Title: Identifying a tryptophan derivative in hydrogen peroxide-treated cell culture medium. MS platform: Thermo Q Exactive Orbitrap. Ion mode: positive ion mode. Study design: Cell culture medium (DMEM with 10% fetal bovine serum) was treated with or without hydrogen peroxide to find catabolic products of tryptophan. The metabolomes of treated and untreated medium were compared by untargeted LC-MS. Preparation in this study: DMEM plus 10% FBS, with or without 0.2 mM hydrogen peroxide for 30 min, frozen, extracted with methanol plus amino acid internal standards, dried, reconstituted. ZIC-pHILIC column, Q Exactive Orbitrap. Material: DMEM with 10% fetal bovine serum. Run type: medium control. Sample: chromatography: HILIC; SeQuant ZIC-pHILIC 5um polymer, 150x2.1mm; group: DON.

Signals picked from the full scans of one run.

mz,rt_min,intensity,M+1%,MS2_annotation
116.0485,9.16,1.5e6,6,
158.0919,9.18,1.3e6,7,C6H12N3O2+
117.0908,9.18,1.1e6,5,
113.0348,9.18,8.1e5,-,
182.0357,9.27,1.2e6,-,
132.1018,9.27,7.5e5,-,
182.1242,9.27,7.2e5,-,
244.0936,9.30,1.3e6,7,
182.1256,9.32,1.1e6,-,
226.0442,9.32,5.7e5,10,
182.0807,9.34,1.2e8,10,
192.1078,9.34,4.3e7,0,
212.0944,9.34,2.0e7,6,
165.0543,9.34,1.8e7,8,
136.0754,9.34,1.8e7,7,C8H10NO+
123.0440,9.34,6.4e6,5,
174.0845,9.34,5.6e6,-,
145.0993,9.34,5.1e6,-,
119.0492,9.34,3.2e6,7,
147.0438,9.34,2.8e6,5,C9H7O2+
91.0547,9.34,2.2e6,5,
95.0496,9.34,1.2e6,6,
118.0653,9.34,7.9e5,7,
127.0760,9.34,5.9e5,-,
191.1047,9.37,2.5e6,-,
130.0675,9.37,1.4e6,-,
204.0626,9.37,9.6e5,10,
182.1239,9.40,7.0e5,12,
182.0366,9.42,9.5e5,12,
171.1125,9.42,7.6e5,-,
198.0884,9.50,1.5e7,5,
162.1121,9.52,1.0e7,6,C7H16NO3+
234.0764,9.52,1.3e6,-,
100.1125,9.52,8.5e5,5,
156.0764,9.52,8.5e5,-,histidine; C6H9N3O2 [M+H]+
344.1329,9.52,6.5e5,15,
276.0654,9.52,5.8e5,5,
146.1173,9.55,8.0e6,6,
104.0709,9.55,1.2e6,-,
123.0405,9.61,7.3e5,-,
146.9801,9.64,1.0e6,2,
173.0919,9.64,5.6e5,4,
139.0177,9.66,7.6e5,-,
156.0765,9.77,1.2e6,-,histidine; C6H9N3O2 [M+H]+
165.0878,9.77,7.8e5,14,
203.0521,9.80,1.8e6,4,
328.1051,9.87,8.1e5,9,
166.0912,9.94,8.4e5,5,
188.0347,9.96,8.2e6,4,
166.0528,9.98,7.7e7,6,
149.0264,9.98,4.9e6,4,C5H9O3S+
102.0553,9.98,7.4e5,3,
74.0243,9.98,6.2e5,-,
167.0502,9.98,5.5e5,-,
204.0086,9.98,5.4e5,5,
172.0666,10.00,3.3e6,-,
205.0678,10.09,9.5e5,4,
143.0449,10.09,6.9e5,2,
199.1800,10.19,1.8e6,8,
147.0220,10.19,7.4e5,3,
256.1141,10.19,6.3e5,6,
252.1071,10.19,5.5e5,6,
282.1175,10.22,9.3e6,11,
287.1278,10.22,1.0e6,5,
169.1332,10.24,9.2e5,6,
168.0764,10.26,3.1e6,6,
177.0877,10.28,9.5e5,-,
310.1124,10.33,2.9e6,11,
274.0913,10.33,7.5e5,9,
292.1018,10.33,6.5e5,9,
211.1437,10.36,5.4e5,10,
185.1644,10.38,1.1e7,10,
177.0432,10.43,1.7e6,-,
336.0862,10.46,3.0e6,-,
212.1752,10.46,1.9e6,10,
258.1830,10.51,5.5e6,-,
284.1054,10.51,1.6e6,-,
124.9997,10.51,1.0e6,-,
194.1283,10.55,9.4e5,8,
258.0333,10.57,6.9e6,9,
261.6036,10.57,7.6e5,-,
258.1091,10.60,8.4e8,9,C8H21NO6P+
104.1072,10.60,1.1e7,4,
515.2116,10.60,6.9e6,17,C16H41N2O12P2+
184.0729,10.60,4.4e6,5,C5H15NO4P+
262.1018,10.60,3.3e6,17,
257.8828,10.60,3.1e6,9,
258.3342,10.60,2.2e6,11,
280.0913,10.60,9.6e5,-,
258.3383,10.60,7.4e5,-,
258.1851,10.63,6.7e6,9,
259.1873,10.63,6.3e5,-,
177.0431,10.66,1.7e6,-,
340.0461,10.66,1.0e6,-,
113.1075,10.66,9.0e5,8,
551.0601,10.66,5.8e5,-,
336.0521,10.66,5.4e5,-,
713.0651,10.69,7.5e6,12,
711.0681,10.69,5.9e6,14,
717.0592,10.69,3.0e6,8,
